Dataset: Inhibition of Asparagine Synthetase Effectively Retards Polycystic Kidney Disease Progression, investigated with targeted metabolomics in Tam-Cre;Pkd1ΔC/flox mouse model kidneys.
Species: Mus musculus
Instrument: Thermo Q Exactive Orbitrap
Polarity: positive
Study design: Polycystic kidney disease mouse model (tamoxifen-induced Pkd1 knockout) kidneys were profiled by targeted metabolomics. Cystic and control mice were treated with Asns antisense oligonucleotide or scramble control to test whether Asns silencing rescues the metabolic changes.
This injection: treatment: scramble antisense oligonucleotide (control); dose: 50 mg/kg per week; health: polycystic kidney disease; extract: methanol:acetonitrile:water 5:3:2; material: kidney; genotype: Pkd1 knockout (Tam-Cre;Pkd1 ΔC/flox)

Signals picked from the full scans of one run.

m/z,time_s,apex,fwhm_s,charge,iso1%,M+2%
154.967,80,7.1e4,62,-,-,-
131.082,80,6.3e4,51,-,-,-
90.526,81,1.2e6,53,-,-,-
148.019,81,7.9e4,46,-,-,-
104.542,81,5.9e4,41,-,-,-
120.024,81,5.7e4,39,-,-,-
99.056,81,7.7e4,59,-,-,-
299.062,81,5.6e4,49,-,-,-
101.096,82,1.4e5,53,-,-,-
83.536,82,7.4e4,47,-,-,-
297.082,82,1.7e5,53,-,-,-
246.370,82,5.2e4,25,-,-,-
125.986,82,1.2e5,50,-,-,-
158.003,83,5.0e5,48,-,-,-
119.086,83,5.4e5,63,-,-,-
119.528,83,9.5e4,61,-,-,-
108.518,83,1.0e5,61,-,-,-
110.522,83,1.0e5,1,-,-,-
183.988,83,5.4e4,16,-,-,-
78.999,84,5.6e4,24,-,-,-
166.086,85,1.5e6,18,1,9,-
120.081,85,1.7e5,17,1,10,-
174.977,85,6.1e4,43,-,-,-
99.014,86,3.2e5,8,-,-,-
176.013,86,1.2e5,47,-,-,-
163.940,87,5.5e4,35,-,-,-
159.969,87,3.7e5,64,-,-,-
99.014,87,2.7e5,2,-,-,-
79.018,88,2.3e5,50,-,-,-
143.959,88,7.0e4,58,-,-,-
113.060,88,6.6e4,60,-,-,-
87.004,89,2.1e5,55,-,-,-
131.904,90,6.6e4,59,-,-,-
99.014,90,2.8e5,2,-,-,-
90.009,90,1.2e5,14,-,-,-
110.522,90,1.0e5,2,-,-,-
223.064,90,1.0e5,54,-,-,-
252.886,92,6.6e4,32,-,-,-
139.963,92,5.4e4,57,-,-,-
291.378,92,9.6e4,30,-,-,-
83.086,92,5.6e4,51,-,-,-
255.376,92,1.4e5,26,-,-,-
283.370,92,5.8e4,15,-,-,-
241.884,93,5.3e4,26,-,-,-
90.008,94,1.1e5,2,-,-,-
99.044,94,6.5e4,57,-,-,-
445.120,95,5.6e4,57,-,-,-
99.014,95,2.9e5,7,-,-,-
87.081,95,2.5e5,50,-,-,-
261.891,96,7.2e4,13,-,-,-
171.993,96,7.3e5,47,1,4,-
236.939,96,2.4e5,43,-,-,-
264.381,96,5.5e4,26,-,-,-
254.949,97,1.0e5,43,-,-,-
148.977,97,4.6e5,45,-,-,-
104.107,97,6.6e4,1,-,-,-
292.877,97,5.4e4,13,-,-,-
146.081,98,1.1e5,22,-,-,-
177.967,98,6.0e4,31,-,-,-
128.904,99,6.5e4,58,-,-,-
117.935,99,5.1e4,40,-,-,-
156.966,99,3.2e5,43,-,-,-
200.972,99,2.3e5,59,-,-,-
159.962,99,1.1e5,40,-,-,-
176.972,99,1.0e6,44,1,3,-
114.972,99,3.4e5,46,-,-,-
96.961,99,6.8e4,31,-,-,-
175.977,99,5.5e4,38,-,-,-
187.960,101,8.6e4,37,-,-,-
100.014,101,1.5e5,55,-,-,-
140.987,101,5.2e4,7,-,-,-
217.003,101,7.8e4,42,-,-,-
194.118,102,2.4e5,2,-,-,-
204.967,102,2.2e5,36,-,-,-
159.965,102,1.6e5,44,-,-,-
158.154,102,6.9e4,6,-,-,-
84.045,102,5.3e5,56,1,5,-
102.128,102,5.8e4,13,-,-,-
128.951,103,1.0e5,60,-,-,-
210.112,103,8.6e4,3,-,-,-
111.020,103,1.5e6,24,-,-,-
184.961,103,1.3e5,38,-,-,-
497.116,103,6.8e5,1,2,39,-
220.118,103,4.2e5,2,1,11,-
247.167,103,3.9e5,1,-,-,-
132.102,103,1.6e5,5,-,-,-
384.115,103,1.5e5,1,-,-,-
332.589,103,1.4e5,1,-,-,-
523.571,103,1.4e5,1,2,73,-
664.172,103,8.2e4,1,-,-,-
231.084,103,6.6e4,2,-,-,-
359.045,103,6.0e4,1,-,-,-
242.100,103,5.7e4,2,-,-,-
344.582,103,5.3e5,2,2,24,-
178.123,103,2.0e5,1,-,-,-
688.156,103,1.8e5,1,1,22,-
173.078,103,1.6e5,2,-,-,-
258.887,103,7.3e4,31,-,-,-
371.037,104,2.5e5,1,2,51,-
394.164,104,2.0e5,1,-,-,-
359.104,104,1.6e5,2,-,-,-
243.183,104,1.6e5,1,2,35,-
664.786,104,1.4e5,1,-,-,-
393.169,104,1.4e5,1,-,-,-
423.197,104,2.1e5,1,-,-,-
184.058,104,1.1e5,4,-,-,-
256.850,104,2.1e5,1,-,-,-
263.684,104,7.2e4,1,-,-,-
230.140,104,6.9e4,2,-,-,-
382.077,105,7.2e5,1,1,17,-
709.935,105,4.7e5,1,-,-,-
710.078,105,3.8e5,1,-,-,-
828.089,105,3.5e5,1,3,78,-
709.791,105,3.3e5,1,-,-,-
827.922,105,2.6e5,1,3,129,-
166.086,105,1.6e5,2,-,-,-
710.364,105,1.6e5,1,-,-,-
621.319,105,1.3e5,1,-,-,-
203.139,105,5.1e4,2,-,-,-
318.166,105,5.7e5,1,1,14,-
217.105,105,5.2e5,1,-,-,-
292.376,105,3.2e5,43,-,-,-
195.123,105,2.6e5,1,-,-,-
710.221,105,2.3e5,1,-,-,-
709.648,105,1.2e5,1,-,-,-
282.910,105,1.0e5,34,-,-,-
112.520,105,8.1e4,1,-,-,-
259.402,105,7.8e4,5,-,-,-
199.988,105,8.0e5,40,1,5,-
304.150,105,6.5e5,1,-,-,-
275.889,105,3.8e5,33,-,-,-
304.175,105,3.6e5,1,-,-,-
407.185,105,2.7e5,1,-,-,-
299.094,105,2.5e5,1,-,-,-
229.155,105,1.9e5,2,-,-,-
169.977,105,8.9e4,9,-,-,-
231.084,105,7.1e4,1,-,-,-
247.129,105,5.4e4,2,-,-,-
256.175,106,6.6e5,1,-,-,-
284.207,106,3.8e5,1,-,-,-
314.092,106,2.5e5,1,-,-,-
287.160,106,1.0e5,1,-,-,-
301.888,106,9.7e4,17,-,-,-
81.053,106,5.3e4,6,-,-,-
150.458,106,5.3e4,4,-,-,-
149.956,106,8.3e5,13,-,-,-
275.110,106,7.7e5,1,1,10,19
294.861,106,2.4e5,2,-,-,-
276.180,106,2.4e5,1,-,-,-
299.161,106,1.5e5,1,-,-,-
270.155,106,1.5e5,1,-,-,-
159.047,106,8.8e4,1,-,-,-
284.155,106,8.8e4,1,-,-,-
255.090,106,5.9e4,1,-,-,-
276.158,106,9.3e5,1,-,-,-
306.168,106,7.6e5,1,2,32,-
303.884,106,7.2e5,32,-,-,-
178.134,106,4.2e5,1,-,-,-
253.128,106,2.6e5,1,-,-,-
319.223,106,2.4e5,1,-,-,-
227.983,106,1.5e5,13,-,-,-
159.092,106,1.2e5,1,-,-,-
346.197,106,7.5e4,1,-,-,-
248.095,106,7.0e4,1,-,-,-
237.123,106,6.7e4,2,-,-,-
304.385,106,6.3e4,5,-,-,-
231.170,106,3.9e5,1,-,-,-
102.034,106,3.5e5,13,-,-,-
317.207,106,2.8e5,1,-,-,-
308.091,106,1.1e5,6,-,-,-
274.111,106,1.1e5,2,-,-,-
281.113,106,8.1e4,1,-,-,-
197.993,106,5.7e4,21,-,-,-
99.512,107,1.6e6,6,-,-,-
319.138,107,6.8e5,1,1,13,-
206.048,107,5.9e5,2,-,-,-
358.197,107,3.7e5,1,-,-,-
328.233,107,2.3e5,1,-,-,-
359.131,107,1.1e5,1,-,-,-
457.112,107,1.1e5,1,-,-,-
125.096,107,1.1e5,2,-,-,-
401.203,107,9.3e4,1,-,-,-
229.118,107,7.8e4,1,-,-,-
218.085,107,7.3e4,1,-,-,-
133.975,107,5.3e4,47,-,-,-
314.181,107,4.6e5,1,-,-,-
206.045,107,4.1e5,1,-,-,-
175.126,107,3.9e5,1,-,-,-
348.070,107,3.5e5,3,-,-,-
439.101,107,3.4e5,2,1,17,-
420.041,107,2.7e5,2,2,48,-
266.884,107,2.4e5,42,-,-,-
297.154,107,2.2e5,1,-,-,-
180.102,107,1.8e5,1,-,-,-
99.081,107,1.7e5,2,-,-,-
148.958,107,1.3e5,6,-,-,-
786.165,107,1.1e5,3,1,48,-
270.910,107,8.0e4,3,-,-,-
265.886,107,7.4e4,6,-,-,-
327.201,107,1.2e6,1,1,16,-
